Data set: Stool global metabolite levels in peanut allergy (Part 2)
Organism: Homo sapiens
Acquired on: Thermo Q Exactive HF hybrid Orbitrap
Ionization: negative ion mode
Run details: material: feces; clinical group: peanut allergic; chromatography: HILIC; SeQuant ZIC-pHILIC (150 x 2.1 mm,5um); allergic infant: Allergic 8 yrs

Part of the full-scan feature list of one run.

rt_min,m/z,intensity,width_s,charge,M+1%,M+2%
12.05,187.9872,5.0e4,13,-,-,-
12.05,269.0668,4.7e4,11,-,-,-
12.05,126.0164,4.5e4,18,-,-,-
12.05,161.0077,4.5e4,16,-,-,-
12.08,144.9748,2.4e5,33,-,-,-
12.08,308.0987,2.1e5,14,1,12,-
12.08,156.0296,2.0e5,16,-,-,-
12.08,264.0724,1.7e5,26,-,-,-
12.08,162.0483,1.4e5,30,1,9,-
12.08,154.0616,1.1e5,23,-,-,-
12.08,133.0266,8.5e4,11,-,-,-
12.08,228.1713,8.4e4,19,-,-,-
12.08,297.0978,7.7e4,14,-,-,-
12.08,269.0888,7.4e4,15,-,-,-
12.08,105.0375,7.3e4,13,-,-,-
12.08,443.1514,7.0e4,14,-,-,-
12.08,148.0608,6.8e4,9,-,-,-
12.08,123.9011,6.4e4,17,-,-,-
12.08,97.0283,5.8e4,21,-,-,-
12.08,98.0239,5.3e4,15,-,-,-
12.08,228.0510,4.9e4,11,-,-,-
12.08,241.0925,4.4e4,20,-,-,-
12.11,224.0232,1.4e5,11,-,-,-
12.11,163.0066,7.5e4,14,-,-,-
12.11,115.0393,7.4e4,23,-,-,-
12.11,198.0400,7.3e4,13,-,-,-
12.11,248.0773,7.2e4,14,-,-,-
12.11,239.0671,6.8e4,15,-,-,-
12.11,239.0558,5.6e4,14,-,-,-
12.11,205.0347,5.5e4,13,-,-,-
12.11,360.1417,4.4e4,9,-,-,-
12.13,124.0397,8.9e4,19,-,-,-
12.13,108.0415,8.4e4,13,-,-,-
12.13,262.0569,7.4e4,16,-,-,-
12.13,188.9858,5.6e4,14,-,-,-
12.13,291.0183,5.0e4,11,-,-,-
12.13,144.0271,5.0e4,9,-,-,-
12.13,188.0170,4.9e4,10,-,-,-
12.16,310.1142,3.1e5,17,1,11,-
12.16,85.0284,9.0e4,33,-,-,-
